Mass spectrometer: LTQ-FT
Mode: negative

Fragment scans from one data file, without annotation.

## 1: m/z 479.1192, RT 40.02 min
MAJOR (25-100%) | 299.1217 289.1007 300.1326
MODERATE (5-25%) | 317.0930 290.1034 461.1646 318.0898 451.1586
MINOR (0-5%) | 341.1880 452.2294 462.1629 342.2068

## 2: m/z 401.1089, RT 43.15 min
MAJOR (25-100%) | 249.0663
MODERATE (5-25%) | 151.0543 383.2699 231.0804

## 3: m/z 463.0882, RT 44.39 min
MAJOR (25-100%) | 301.0668
MODERATE (5-25%) | 300.0946

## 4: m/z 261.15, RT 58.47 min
MAJOR (25-100%) | 243.1364
MINOR (0-5%) | 245.1154

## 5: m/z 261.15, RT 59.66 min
MAJOR (25-100%) | 243.1468

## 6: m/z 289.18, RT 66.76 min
MAJOR (25-100%) | 271.1785

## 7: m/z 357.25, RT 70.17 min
MAJOR (25-100%) | 339.2557
MODERATE (5-25%) | 323.1701 283.2381 297.2817
MINOR (0-5%) | 255.1262 285.0906 340.0570 311.2036 299.1994 198.9561 201.1001 321.3582 293.2526 313.2378 294.8577 227.2287 329.2457 215.1295 211.0887

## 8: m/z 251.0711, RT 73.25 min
MAJOR (25-100%) | 223.1073 207.1156 208.1019 222.1880
MODERATE (5-25%) | 209.0589 148.8861 206.1059 224.2653 169.2073 193.2045
MINOR (0-5%) | 180.1103 180.8973

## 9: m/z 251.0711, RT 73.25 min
MAJOR (25-100%) | 223.1605 207.1600 208.1461 222.0912
MODERATE (5-25%) | 224.2365 209.0239 206.1705 179.0914 148.9520 210.1255
MINOR (0-5%) | 180.9887 180.1171 193.0770 164.9803 145.0022

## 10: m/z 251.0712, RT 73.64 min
MAJOR (25-100%) | 223.0633 208.1544 207.0564 222.1677 209.1836 224.1172
MODERATE (5-25%) | 179.1422 181.0675 206.0947 195.0613 210.0550 148.9462 225.2861 221.1496 193.1080 145.9529 180.1309

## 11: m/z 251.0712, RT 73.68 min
MAJOR (25-100%) | 223.0986 208.1453 207.0950 222.1752
MODERATE (5-25%) | 209.1346 224.1342 179.0553 149.0311 206.1176 193.0668 194.2051
MINOR (0-5%) | 233.2303 236.1219

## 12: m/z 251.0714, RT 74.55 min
MAJOR (25-100%) | 251.0704 208.0536
MODERATE (5-25%) | 207.1850 233.1614 223.1140 224.2065 195.1124 180.0984 234.2336
MINOR (0-5%) | 205.9942 150.9396 81.9735 140.9329 215.0027 183.1146 221.9731 192.1968 225.2507 109.9163 217.2609 189.8824 149.8391 173.8954 170.0363 180.9690 194.0807 178.8958

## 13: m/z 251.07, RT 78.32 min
MAJOR (25-100%) | 96.9232
MODERATE (5-25%) | 207.1801 209.0592 223.1654 233.1155 195.2132
MINOR (0-5%) | 207.9131 228.2167 221.1977 194.2400 164.9983 214.9826 169.1998 181.1352 125.1146

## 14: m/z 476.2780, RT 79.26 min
MAJOR (25-100%) | 279.2412

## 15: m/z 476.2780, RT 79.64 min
MAJOR (25-100%) | 279.2645

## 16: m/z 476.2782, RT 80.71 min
MAJOR (25-100%) | 279.2421

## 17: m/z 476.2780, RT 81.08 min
MAJOR (25-100%) | 279.2755

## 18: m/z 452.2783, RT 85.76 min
MAJOR (25-100%) | 255.2733
MODERATE (5-25%) | 256.2830
MINOR (0-5%) | 196.0041

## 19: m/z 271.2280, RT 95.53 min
MAJOR (25-100%) | 225.2168 253.2628 229.2508
MODERATE (5-25%) | 227.0413 88.9219 199.2254 235.1360 197.1116 255.2797
MINOR (0-5%) | 128.9711 241.2609
